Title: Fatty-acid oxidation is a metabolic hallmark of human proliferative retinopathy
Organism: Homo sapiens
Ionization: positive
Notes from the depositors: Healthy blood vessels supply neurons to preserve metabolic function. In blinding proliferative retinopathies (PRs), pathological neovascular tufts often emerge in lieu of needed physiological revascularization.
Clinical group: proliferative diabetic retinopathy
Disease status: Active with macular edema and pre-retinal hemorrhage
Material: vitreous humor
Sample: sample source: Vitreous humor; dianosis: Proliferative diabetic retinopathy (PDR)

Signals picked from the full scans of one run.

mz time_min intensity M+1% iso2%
277.118 3.06 1.1e5 - -
153.002 3.06 6.6e4 - -
85.076 3.08 1.9e5 - -
165.112 3.08 1.2e5 - -
259.092 3.08 9.6e4 - -
214.094 3.08 1.2e5 - -
217.057 3.08 7.3e4 - -
211.144 3.11 1.1e5 - -
153.002 3.11 9.3e4 - -
192.032 3.12 2.8e5 - -
152.005 3.13 1.6e5 - -
143.118 3.13 7.5e4 - -
112.896 3.13 5.7e4 - -
85.076 3.14 2.4e5 - -
224.030 3.14 8.0e4 - -
123.080 3.15 1.3e5 - -
199.168 3.15 5.8e4 - -
153.002 3.15 9.9e4 - -
260.193 3.15 8.1e4 - -
120.011 3.16 3.6e5 - -
152.009 3.16 1.1e5 - -
224.026 3.16 6.1e4 - -
295.048 3.17 2.8e5 - -
133.049 3.17 1.0e5 - -
528.234 3.17 7.2e4 - -
128.071 3.18 1.2e5 - -
258.183 3.19 6.3e4 - -
259.189 3.20 6.3e5 - -
216.147 3.20 1.4e5 - -
88.039 3.22 1.2e5 - -
194.048 3.22 1.3e5 - -
214.084 3.22 9.5e4 - -
114.032 3.22 5.9e4 - -
85.076 3.24 2.1e5 - -
245.077 3.25 3.7e5 12 -
318.135 3.25 2.3e5 - -
420.332 3.25 6.6e4 - -
128.131 3.26 9.0e4 - -
341.305 3.26 8.3e4 - -
246.114 3.26 5.8e4 - -
299.269 3.27 1.4e5 21 -
202.107 3.27 1.3e5 - -
343.094 3.27 9.7e4 - -
375.155 3.27 5.9e4 - -
184.097 3.28 6.8e4 - -
85.076 3.29 3.4e5 - -
347.124 3.29 2.1e5 19 -
195.032 3.29 7.7e4 - -
194.102 3.29 1.1e5 - -
130.050 3.30 1.0e5 - -
150.068 3.31 6.5e5 - -
152.065 3.31 2.3e5 - -
153.003 3.31 7.5e4 - -
174.136 3.32 2.0e5 - -
135.117 3.34 1.0e5 - -
132.102 3.34 8.8e4 - -
123.080 3.36 2.5e5 - -
182.075 3.36 1.6e5 - -
321.044 3.36 1.4e5 - -
381.311 3.36 9.9e4 - -
153.127 3.37 1.6e5 - -
167.056 3.37 9.0e4 - -
217.142 3.37 8.9e4 - -
85.076 3.38 2.5e5 - -
123.080 3.38 1.1e5 - -
243.207 3.40 5.7e4 - -
99.512 3.41 1.2e5 - -
214.084 3.41 1.0e5 - -
497.039 3.41 6.7e4 - -
141.983 3.42 1.1e5 - -
294.099 3.42 7.6e4 - -
139.988 3.42 2.7e5 - -
408.074 3.42 1.0e5 - -
407.078 3.42 7.1e4 - -
166.086 3.42 6.8e4 - -
229.191 3.42 5.7e4 - -
249.023 3.43 6.2e4 - -
474.360 3.44 6.0e4 - -
111.020 3.45 4.7e5 - -
143.959 3.45 1.2e5 - -
186.981 3.46 2.1e5 - -
100.510 3.46 6.1e4 - -
142.991 3.46 6.0e4 - -
310.057 3.46 6.0e4 - -
399.022 3.47 2.1e5 - -
184.986 3.49 5.4e5 - -
238.107 3.49 1.5e5 - -
370.078 3.49 1.3e5 - -
339.345 3.49 8.2e4 - -
208.064 3.49 1.0e5 - -
249.078 3.49 9.6e4 - -
475.297 3.49 6.6e4 - -
192.102 3.49 5.8e4 - -
266.104 3.50 8.9e5 8 -
265.108 3.50 2.3e5 - -
112.018 3.50 1.9e5 - -
140.996 3.50 1.4e5 - -
131.533 3.50 8.8e4 - -
369.082 3.50 6.6e4 - -
231.067 3.51 1.1e5 - -
